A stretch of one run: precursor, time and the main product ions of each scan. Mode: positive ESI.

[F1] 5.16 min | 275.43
<masses>86.18 146.26 84.13 275.43 258.39 130.18 212.34 175.26 198.31 184.32</masses>
<heights>100.0 77.9 33.9 13.7 13.2 8.5 7.0 6.0 5.8 5.2</heights>

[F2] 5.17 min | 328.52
<masses>117.17 89.15 311.48 59.11 133.22 328.54 328.52 161.24 328.50 177.29</masses>
<heights>100.0 23.9 22.8 22.1 13.8 8.9 7.8 6.9 6.6 6.4</heights>

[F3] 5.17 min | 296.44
<masses>210.39 197.31 280.44 280.47 238.34 281.43 182.26 266.37 224.39 280.40</masses>
<heights>100.0 49.2 46.0 35.6 34.8 34.0 32.7 32.6 29.0 26.0</heights>

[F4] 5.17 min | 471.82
<masses>471.82 455.70 358.63 89.15 228.39 245.43 114.20 453.79 227.40 133.22</masses>
<heights>100.0 19.2 12.1 8.4 8.0 7.6 7.4 7.1 6.9 5.7</heights>

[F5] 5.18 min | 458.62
<masses>423.55 423.58 405.52 458.65 441.58 345.44 405.56 377.50 391.49 363.47</masses>
<heights>100.0 60.9 55.2 53.2 43.9 36.6 35.3 35.1 34.3 29.7</heights>

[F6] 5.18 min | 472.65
<masses>472.83 455.70 89.15 133.22 437.58 87.13 472.68 111.15 99.14 456.70</masses>
<heights>100.0 81.9 35.6 32.4 24.8 19.3 18.6 18.5 16.7 15.0</heights>

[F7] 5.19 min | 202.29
<masses>160.23 202.29 202.36 143.21 170.23 142.21 145.20 202.32 144.19 115.17</masses>
<heights>100.0 18.9 10.9 10.0 10.0 5.2 5.2 4.5 3.3 1.8</heights>

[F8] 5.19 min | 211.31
<masses>119.18 94.16 195.29 165.25 193.28 151.23 147.23 211.39 95.14 109.17</masses>
<heights>100.0 67.7 37.5 35.0 18.9 15.7 13.6 13.3 12.1 11.9</heights>

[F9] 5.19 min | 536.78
<masses>176.27 212.33 138.19 329.46 536.75 301.44 186.26 144.21 168.23 319.47</masses>
<heights>100.0 80.3 77.9 40.3 38.7 37.2 33.7 33.2 31.8 31.0</heights>

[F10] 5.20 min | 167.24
<masses>107.16 167.32 135.19 167.24 109.17 79.13 139.21 95.14 135.18 108.18</masses>
<heights>100.0 29.4 18.7 7.7 5.7 5.5 5.3 5.1 4.9 3.7</heights>

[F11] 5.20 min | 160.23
<masses>160.23 145.20 144.19 160.27 100.21 146.85 119.18 132.21 146.84 61.00</masses>
<heights>100.0 23.3 18.0 17.8 10.6 10.2 8.0 7.9 7.0 6.5</heights>

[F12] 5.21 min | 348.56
<masses>348.56 348.53 124.23 348.49 316.50 317.43 331.46 289.40 348.51 317.46</masses>
<heights>100.0 10.0 6.1 4.5 4.2 3.2 2.2 1.7 1.5 1.5</heights>

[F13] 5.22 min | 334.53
<masses>334.53 334.50 316.50 334.57 334.46 303.43 317.46 303.40 130.22 275.41</masses>
<heights>100.0 14.8 9.2 8.8 4.7 4.0 2.5 2.2 2.1 1.9</heights>

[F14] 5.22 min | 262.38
<masses>262.38 217.31 220.29 202.26 234.36 149.18 86.18 69.14 199.28 174.24</masses>
<heights>100.0 43.6 24.6 19.6 16.4 15.1 13.6 13.6 6.1 5.3</heights>

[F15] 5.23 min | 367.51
<masses>367.55 367.51 335.46 367.59 349.49 350.47 307.43 327.40 173.54 290.39</masses>
<heights>100.0 75.8 53.8 40.3 22.7 19.2 17.9 15.8 14.7 14.4</heights>

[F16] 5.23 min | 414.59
<masses>89.15 133.22 379.52 361.49 379.48 397.54 333.46 397.51 319.43 414.58</masses>
<heights>100.0 71.1 65.3 42.7 40.2 39.5 31.3 28.2 28.0 23.9</heights>

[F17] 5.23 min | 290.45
<masses>169.25 290.46 227.35 127.20 109.17 101.16 139.25 167.27 111.15 290.45</masses>
<heights>100.0 41.4 26.9 21.6 18.6 16.9 15.1 13.0 12.5 12.0</heights>

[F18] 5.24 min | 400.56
<masses>365.49 382.65 400.68 383.51 337.46 319.43 400.61 347.46 333.43 400.56</masses>
<heights>100.0 96.2 89.7 72.3 51.3 46.1 45.3 44.8 38.5 37.8</heights>

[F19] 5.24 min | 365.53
<masses>365.53 365.58 333.47 347.50 365.50 348.49 333.44 316.43 288.41 334.46</masses>
<heights>100.0 46.6 18.6 14.1 13.1 11.1 7.8 7.4 6.8 6.8</heights>

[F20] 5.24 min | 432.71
<masses>89.15 133.22 415.67 177.29 416.67 432.71 87.13 221.36 371.60 134.22</masses>
<heights>100.0 76.7 72.0 23.4 11.8 7.7 5.8 5.3 4.6 3.7</heights>

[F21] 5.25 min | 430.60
<masses>395.53 377.50 413.55 430.65 349.47 367.50 363.47 335.44 381.50 395.49</masses>
<heights>100.0 61.6 58.2 51.6 47.9 40.1 37.6 36.5 32.5 32.3</heights>

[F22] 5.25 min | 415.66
<masses>89.15 133.22 381.50 399.52 177.29 381.53 363.47 335.44 415.67 363.50</masses>
<heights>100.0 70.9 29.9 21.6 16.6 16.5 16.3 14.7 14.0 12.6</heights>

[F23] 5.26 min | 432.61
<masses>89.15 133.22 415.67 177.29 416.67 432.71 221.36 87.13 327.53 371.60</masses>
<heights>100.0 78.9 67.2 23.8 8.8 6.7 5.0 4.8 4.3 3.8</heights>

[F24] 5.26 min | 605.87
<masses>176.27 605.87 144.21 319.47 462.67 159.22 116.19 173.55 127.16 97.12</masses>
<heights>100.0 59.9 52.8 40.3 39.1 29.0 20.4 19.4 19.3 17.2</heights>

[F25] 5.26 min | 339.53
<masses>339.53 251.39 324.49 265.42 309.45 88.13 325.49 339.49 252.39 203.31</masses>
<heights>100.0 36.1 32.8 9.0 7.8 6.9 4.5 4.1 3.3 3.1</heights>

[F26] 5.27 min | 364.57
<masses>364.57 364.54 364.61 364.50 333.47 347.50 146.20 203.31 333.44 347.47</masses>
<heights>100.0 32.3 20.4 16.2 14.3 11.6 7.7 6.6 6.3 5.4</heights>

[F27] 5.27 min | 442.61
<masses>409.55 409.52 391.53 427.58 363.50 349.47 287.44 331.45 363.47 377.50</masses>
<heights>100.0 66.4 66.1 46.6 41.4 38.2 36.9 35.4 34.0 31.7</heights>

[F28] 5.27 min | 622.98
<masses>605.94 133.22 89.15 243.36 606.94 111.15 199.29 95.14 87.13 137.20</masses>
<heights>100.0 55.7 54.4 51.2 48.6 42.3 32.9 29.6 18.0 15.6</heights>

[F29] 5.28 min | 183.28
<masses>183.37 99.14 165.25 137.23 101.21 123.20 71.12 114.08 183.28 79.13</masses>
<heights>100.0 99.0 59.1 42.3 39.4 32.1 29.7 28.3 26.3 25.9</heights>

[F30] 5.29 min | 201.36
<masses>201.36 124.24 170.29 152.26 79.13 169.30 107.19 123.20 81.15 137.23</masses>
<heights>100.0 35.6 26.4 17.1 14.2 8.2 7.3 6.1 5.2 4.6</heights>

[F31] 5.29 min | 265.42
<masses>265.42 105.17 206.30 248.37 122.22 58.12 265.45 265.46 84.13 205.34</masses>
<heights>100.0 93.8 77.5 51.5 44.9 43.0 35.4 30.2 27.9 26.6</heights>

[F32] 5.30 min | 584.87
<masses>124.20 188.31 170.25 156.26 584.87 83.13 126.22 174.29 112.19 184.28</masses>
<heights>100.0 94.7 41.0 35.0 33.6 27.4 25.3 25.1 19.3 14.8</heights>

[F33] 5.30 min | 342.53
<masses>117.17 103.14 342.61 342.53 307.42 342.55 342.57 325.45 203.31 342.51</masses>
<heights>100.0 26.7 14.0 12.6 12.1 11.2 10.6 9.4 9.3 8.8</heights>

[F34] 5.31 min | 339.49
<masses>339.53 324.49 251.39 88.13 309.45 265.42 339.49 307.43 280.43 203.31</masses>
<heights>100.0 31.6 31.0 8.3 8.3 7.3 4.4 3.6 2.9 2.7</heights>

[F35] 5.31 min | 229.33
<masses>105.17 151.22 179.25 109.17 137.20 123.20 95.18 229.36 211.31 169.25</masses>
<heights>100.0 76.3 63.3 62.5 53.6 32.2 30.5 30.1 28.9 27.7</heights>

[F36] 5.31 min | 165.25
<masses>165.31 165.25 123.20 121.18 119.20 137.23 95.14 105.17 83.13 79.13</masses>
<heights>100.0 78.0 53.3 51.0 41.0 37.4 35.6 31.7 28.1 28.0</heights>

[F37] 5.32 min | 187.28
<masses>123.20 95.18 81.15 79.13 151.23 105.17 141.23 169.25 187.28 67.12</masses>
<heights>100.0 70.2 41.7 26.6 20.1 19.0 13.4 9.1 9.1 7.8</heights>

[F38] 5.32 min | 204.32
<masses>204.34 123.20 187.28 95.18 169.25 81.15 151.23 141.23 79.13 204.38</masses>
<heights>100.0 39.0 23.9 17.4 12.1 10.7 10.0 10.0 6.7 6.7</heights>

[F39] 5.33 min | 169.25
<masses>123.20 95.18 95.14 109.17 81.15 79.13 169.25 67.12 151.23 105.17</masses>
<heights>100.0 71.1 62.9 54.4 45.3 34.9 24.0 22.5 19.9 17.5</heights>

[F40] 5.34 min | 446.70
<masses>103.14 429.66 89.15 133.22 87.13 177.29 446.66 446.70 147.21 430.66</masses>
<heights>100.0 67.1 64.2 56.8 27.2 19.6 14.3 13.9 13.4 12.2</heights>

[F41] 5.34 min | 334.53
<masses>334.53 334.50 316.50 334.57 303.43 334.46 317.46 303.40 275.38 173.54</masses>
<heights>100.0 14.4 12.3 10.7 4.7 4.0 3.5 2.9 2.3 2.3</heights>

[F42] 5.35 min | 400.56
<masses>365.49 383.51 400.61 305.40 347.46 337.46 319.43 365.52 347.49 287.38</masses>
<heights>100.0 63.9 49.1 48.9 47.0 45.2 43.7 37.3 36.8 34.2</heights>

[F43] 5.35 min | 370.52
<masses>370.59 370.52 353.47 370.55 335.48 335.44 352.49 317.45 289.39 247.34</masses>
<heights>100.0 92.4 77.7 74.4 73.9 73.5 56.0 49.2 44.5 42.6</heights>

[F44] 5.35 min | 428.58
<masses>393.51 411.54 393.54 365.49 428.58 375.52 428.61 375.48 347.46 379.48</masses>
<heights>100.0 75.5 70.7 57.3 48.6 45.7 45.0 44.2 39.8 39.3</heights>

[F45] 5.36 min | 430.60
<masses>395.53 413.55 430.65 377.50 349.47 381.50 335.44 363.47 317.42 367.50</masses>
<heights>100.0 58.0 54.5 53.8 41.4 32.4 31.8 31.5 31.1 30.8</heights>

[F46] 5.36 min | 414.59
<masses>379.51 397.54 361.49 333.46 379.48 273.38 319.43 397.51 301.41 347.46</masses>
<heights>100.0 61.4 56.7 40.6 39.7 32.5 32.0 31.8 31.4 31.0</heights>

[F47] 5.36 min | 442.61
<masses>407.54 425.57 442.61 389.51 407.57 361.49 379.52 347.46 329.43 389.55</masses>
<heights>100.0 66.4 43.4 40.9 36.2 32.1 29.8 29.1 28.7 27.1</heights>

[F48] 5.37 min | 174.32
<masses>100.21 55.11 174.32 97.20 125.22 83.17 157.28 87.13 174.26 69.14</masses>
<heights>100.0 18.5 15.9 9.9 8.4 8.1 2.9 1.7 1.7 1.5</heights>

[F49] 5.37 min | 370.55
<masses>370.52 370.55 335.44 353.47 370.59 335.48 307.42 352.53 338.46 352.49</masses>
<heights>100.0 95.4 88.9 77.1 52.7 48.7 47.3 46.9 42.8 40.1</heights>

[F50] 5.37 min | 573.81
<masses>144.21 182.26 513.73 269.38 541.75 210.28 150.20 227.33 514.73 542.76</masses>
<heights>100.0 76.0 59.2 41.8 38.9 34.1 34.0 31.2 24.5 20.8</heights>

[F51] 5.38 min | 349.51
<masses>188.28 128.20 102.16 349.52 189.28 349.51 100.17 349.57 349.49 74.13</masses>
<heights>100.0 28.3 24.6 7.6 6.7 6.3 6.3 4.5 4.1 2.6</heights>

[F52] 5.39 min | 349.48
<masses>188.28 128.20 102.16 349.52 349.57 100.17 349.49 199.24 189.28 349.51</masses>
<heights>100.0 27.5 24.0 12.5 7.9 6.8 6.7 5.2 5.1 4.1</heights>

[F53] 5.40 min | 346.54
<masses>188.28 128.20 102.16 199.24 217.27 265.33 127.16 317.43 100.17 229.31</masses>
<heights>100.0 28.4 25.8 14.2 6.4 5.4 5.1 4.7 4.5 4.4</heights>

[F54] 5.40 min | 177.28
<masses>177.28 177.27 177.32 162.24 177.31 177.30 177.23 91.14 149.17 131.22</masses>
<heights>100.0 13.4 11.2 10.9 9.5 7.3 7.2 5.9 5.9 5.6</heights>

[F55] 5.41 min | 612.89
<masses>184.28 142.23 125.18 124.20 216.34 173.54 185.28 110.17 612.87 245.43</masses>
<heights>100.0 22.8 13.3 11.8 10.8 9.5 9.2 4.4 4.1 3.9</heights>

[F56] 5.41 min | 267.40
<masses>117.17 59.11 236.33 208.30 250.36 190.27 155.22 250.39 194.27 208.34</masses>
<heights>100.0 24.9 14.8 11.0 8.0 7.2 6.5 6.4 5.9 5.8</heights>

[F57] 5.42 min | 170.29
<masses>55.11 170.29 97.20 83.17 107.19 125.22 79.13 124.24 135.21 67.12</masses>
<heights>100.0 64.5 60.4 58.2 55.4 52.2 37.7 35.4 27.2 24.1</heights>

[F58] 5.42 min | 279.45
<masses>72.15 266.37 279.37 279.45 279.41 120.20 219.27 247.39 248.34 261.38</masses>
<heights>100.0 35.8 33.4 27.1 16.1 12.3 11.8 8.0 6.6 6.1</heights>

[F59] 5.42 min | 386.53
<masses>386.62 351.49 351.46 386.58 369.48 273.42 369.52 323.43 333.46 130.22</masses>
<heights>100.0 50.9 47.4 46.0 43.8 42.7 38.0 36.5 35.0 33.4</heights>

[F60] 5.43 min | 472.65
<masses>437.58 419.55 472.67 455.61 437.61 391.53 359.47 405.52 438.58 409.56</masses>
<heights>100.0 58.4 57.6 51.6 50.9 41.9 38.5 37.8 35.8 35.1</heights>

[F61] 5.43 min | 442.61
<masses>409.55 391.53 409.52 427.58 363.50 391.49 173.54 381.50 331.45 373.50</masses>
<heights>100.0 70.6 60.4 47.4 40.7 35.6 34.8 33.8 33.0 32.1</heights>

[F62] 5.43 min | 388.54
<masses>388.60 353.47 388.63 86.18 388.56 335.44 199.38 293.39 371.50 162.24</masses>
<heights>100.0 54.0 47.1 45.2 37.4 33.1 32.1 31.5 30.4 29.9</heights>

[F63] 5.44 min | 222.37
<masses>222.37 190.31 222.36 162.29 222.33 222.41 204.34 106.17 120.20 208.30</masses>
<heights>100.0 36.3 20.7 14.2 14.0 10.5 7.7 4.8 4.7 4.1</heights>

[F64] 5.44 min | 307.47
<masses>86.18 196.29 138.23 136.21 179.25 292.41 59.11 277.43 293.44 232.33</masses>
<heights>100.0 88.7 44.1 38.3 36.2 25.8 23.6 22.9 19.5 17.2</heights>

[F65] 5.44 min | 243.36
<masses>123.20 95.18 169.25 109.17 197.31 119.20 165.25 111.15 155.26 147.23</masses>
<heights>100.0 52.3 37.4 29.1 27.5 25.4 20.4 15.2 13.7 13.4</heights>

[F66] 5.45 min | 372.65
<masses>372.66 117.17 242.42 114.20 259.46 355.55 372.59 89.15 133.22 355.61</masses>
<heights>100.0 54.1 30.7 23.0 21.8 14.9 14.5 13.9 13.0 12.4</heights>

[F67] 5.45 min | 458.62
<masses>103.14 425.57 89.15 393.51 407.54 379.51 443.59 365.48 347.46 133.22</masses>
<heights>100.0 46.9 24.2 24.1 23.9 18.5 16.4 15.9 15.8 15.4</heights>

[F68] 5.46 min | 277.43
<masses>70.13 277.43 86.18 180.28 164.24 277.39 277.47 120.20 217.31 123.20</masses>
<heights>100.0 45.7 13.2 12.7 12.4 12.4 11.0 6.3 5.9 4.7</heights>

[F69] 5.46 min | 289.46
<masses>86.18 146.26 84.13 144.21 289.46 272.42 212.34 69.14 184.32 116.19</masses>
<heights>100.0 71.6 36.3 14.8 14.0 13.4 10.4 5.2 4.4 3.6</heights>

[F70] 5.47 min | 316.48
<masses>316.48 285.37 316.50 216.33 316.54 280.47 248.35 225.29 281.38 299.41</masses>
<heights>100.0 24.0 22.1 7.1 4.7 4.1 3.7 3.7 2.5 2.5</heights>

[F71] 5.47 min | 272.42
<masses>272.42 212.34 272.43 69.14 144.21 272.47 170.25 272.46 272.49 73.14</masses>
<heights>100.0 98.5 62.3 57.6 55.5 30.1 24.8 16.7 10.9 10.4</heights>

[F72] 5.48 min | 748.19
<masses>289.46 146.26 86.18 290.47 272.42 144.21 212.34 147.27 84.13 120.20</masses>
<heights>100.0 68.4 28.3 13.8 11.0 5.7 5.5 5.1 4.9 4.3</heights>

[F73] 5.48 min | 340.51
<masses>340.51 340.55 88.13 203.31 280.43 340.48 175.29 103.14 340.59 322.52</masses>
<heights>100.0 85.3 56.6 23.8 21.8 16.5 16.4 15.1 13.5 12.0</heights>

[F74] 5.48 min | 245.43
<masses>72.15 146.26 86.18 55.11 245.37 245.43 153.21 185.35 173.54 121.18</masses>
<heights>100.0 55.6 36.2 8.2 6.7 5.4 4.7 3.0 1.4 1.3</heights>

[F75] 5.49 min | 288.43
<masses>86.18 146.26 84.13 144.21 272.42 212.34 288.48 184.32 288.44 69.14</masses>
<heights>100.0 73.7 34.4 16.1 12.6 10.7 10.5 4.3 4.0 4.0</heights>

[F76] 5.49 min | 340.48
<masses>340.55 340.51 88.13 340.47 322.52 280.43 203.31 340.59 308.42 175.28</masses>
<heights>100.0 84.0 33.1 18.3 17.9 16.1 13.6 12.4 12.0 10.8</heights>

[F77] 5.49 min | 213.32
<masses>177.27 185.25 159.24 213.28 107.19 131.22 149.24 195.30 95.14 93.16</masses>
<heights>100.0 35.7 30.4 25.3 25.0 24.3 24.2 23.4 20.9 20.6</heights>

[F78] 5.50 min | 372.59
<masses>117.17 89.15 355.55 133.22 161.24 372.59 337.46 372.65 355.49 177.29</masses>
<heights>100.0 29.9 23.0 23.0 11.0 9.9 9.5 8.1 6.0 5.1</heights>

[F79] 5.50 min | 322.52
<masses>176.27 322.52 120.20 144.21 116.19 322.56 84.13 322.48 291.42 159.22</masses>
<heights>100.0 95.6 93.0 32.2 22.5 20.2 12.0 11.6 8.6 7.0</heights>

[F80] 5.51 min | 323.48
<masses>176.27 120.20 323.48 144.21 323.52 116.19 84.13 158.24 291.42 263.40</masses>
<heights>100.0 93.1 36.4 34.7 28.0 24.5 15.3 8.8 8.8 8.5</heights>

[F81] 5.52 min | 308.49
<masses>120.20 180.28 308.53 308.49 308.45 84.13 186.28 292.41 121.18 216.32</masses>
<heights>100.0 69.9 16.4 15.7 15.5 14.3 8.2 7.4 7.2 7.0</heights>

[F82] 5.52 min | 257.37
<masses>257.37 242.33 241.32 179.25 257.41 137.20 109.17 257.44 157.21 86.18</masses>
<heights>100.0 38.1 8.4 6.8 6.4 4.9 4.8 4.6 4.6 4.5</heights>

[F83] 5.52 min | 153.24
<masses>111.19 93.16 153.24 95.14 107.19 79.13 135.21 125.18 55.07 153.29</masses>
<heights>100.0 67.5 61.8 52.3 33.9 32.0 30.1 29.4 24.9 23.6</heights>

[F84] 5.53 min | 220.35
<masses>220.35 220.39 220.33 178.23 220.28 202.36 220.31 160.25 220.42 173.54</masses>
<heights>100.0 88.9 41.8 28.0 12.6 12.3 10.9 7.2 7.0 6.8</heights>

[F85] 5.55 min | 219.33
<masses>219.33 159.25 219.29 147.20 219.37 219.41 219.36 173.54 187.27 131.22</masses>
<heights>100.0 22.7 14.0 11.0 5.8 4.6 2.3 2.3 1.8 1.8</heights>

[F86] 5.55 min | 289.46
<masses>86.18 146.26 84.13 289.46 272.42 144.21 212.34 116.19 156.22 184.32</masses>
<heights>100.0 84.2 39.8 16.2 16.0 14.2 12.2 3.9 3.2 3.1</heights>

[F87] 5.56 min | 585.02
<masses>585.02 173.54 471.82 289.46 224.37 146.26 358.63 228.39 322.57 566.99</masses>
<heights>100.0 14.4 9.1 6.8 5.7 5.4 5.1 4.7 4.6 4.5</heights>

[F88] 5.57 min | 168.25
<masses>168.25 126.19 86.12 58.12 109.15 83.14 69.08 85.14 56.11 84.13</masses>
<heights>100.0 42.8 35.2 18.2 14.3 7.5 6.5 5.5 4.2 4.0</heights>

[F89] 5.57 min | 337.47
<masses>337.55 337.51 337.47 237.36 305.45 292.41 238.37 306.40 205.30 305.42</masses>
<heights>100.0 32.2 20.5 8.1 8.0 8.0 7.2 7.0 6.7 6.7</heights>

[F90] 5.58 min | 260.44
<masses>99.14 260.44 260.42 201.31 260.46 146.19 242.32 86.11 71.12 260.39</masses>
<heights>100.0 32.1 15.0 9.8 8.3 4.1 2.8 2.4 2.1 1.8</heights>

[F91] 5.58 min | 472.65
<masses>437.58 419.55 455.61 405.52 437.61 472.68 359.47 391.53 419.59 423.55</masses>
<heights>100.0 70.8 54.2 48.4 47.8 46.4 46.2 45.7 35.1 34.2</heights>

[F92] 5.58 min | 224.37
<masses>169.26 168.25 86.12 169.25 126.19 127.20 193.33 58.12 87.12 57.13</masses>
<heights>100.0 71.1 25.1 20.7 19.7 19.5 8.0 5.5 5.3 4.7</heights>

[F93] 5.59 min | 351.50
<masses>351.50 351.54 319.45 287.39 351.58 291.42 320.43 334.46 278.41 292.41</masses>
<heights>100.0 67.8 64.8 38.5 27.6 16.9 16.6 15.5 14.8 11.2</heights>

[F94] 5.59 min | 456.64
<masses>456.65 456.80 421.57 439.60 403.54 389.51 438.78 421.53 375.52 407.54</masses>
<heights>100.0 54.1 52.1 38.8 30.7 29.7 28.9 26.5 22.1 21.5</heights>

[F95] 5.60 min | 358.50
<masses>358.58 358.56 358.39 323.43 341.46 263.35 323.47 277.38 295.41 309.40</masses>
<heights>100.0 78.4 77.1 47.8 43.5 30.7 27.1 26.4 25.5 25.4</heights>

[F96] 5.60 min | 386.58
<masses>117.17 103.14 161.24 351.49 351.46 386.58 369.48 369.54 333.46 103.18</masses>
<heights>100.0 32.3 11.0 10.7 10.4 8.1 7.6 7.4 6.8 6.6</heights>

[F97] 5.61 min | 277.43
<masses>130.22 120.20 70.13 277.43 245.34 277.39 277.47 217.31 245.37 173.54</masses>
<heights>100.0 46.6 21.9 21.3 5.7 5.7 4.1 2.3 2.3 1.6</heights>

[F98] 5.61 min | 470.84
<masses>453.79 435.77 454.80 322.57 436.77 209.37 114.20 228.39 226.42 323.57</masses>
<heights>100.0 39.8 30.3 16.2 11.7 6.5 4.7 3.6 3.4 3.1</heights>

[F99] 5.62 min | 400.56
<masses>365.49 383.51 365.52 400.61 305.40 319.43 337.46 347.46 400.56 333.43</masses>
<heights>100.0 76.4 53.7 51.4 46.5 44.9 41.0 40.6 39.2 35.5</heights>

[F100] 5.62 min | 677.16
<masses>453.79 224.37 168.25 454.80 435.76 225.38 436.77 322.57 209.37 271.43</masses>
<heights>100.0 97.3 30.7 29.1 25.6 9.2 8.3 7.9 4.1 2.7</heights>

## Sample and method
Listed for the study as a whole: Synechococcus, environmental samples
Mass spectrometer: Orbitrap ID-X
Sample: method: Orbitrap ID-X, positive mode, MS2; extract: PPL solid-phase extraction
Project: DOM Interlab-LCMS 2021 - lab13
Tags: DOM, Interlab study
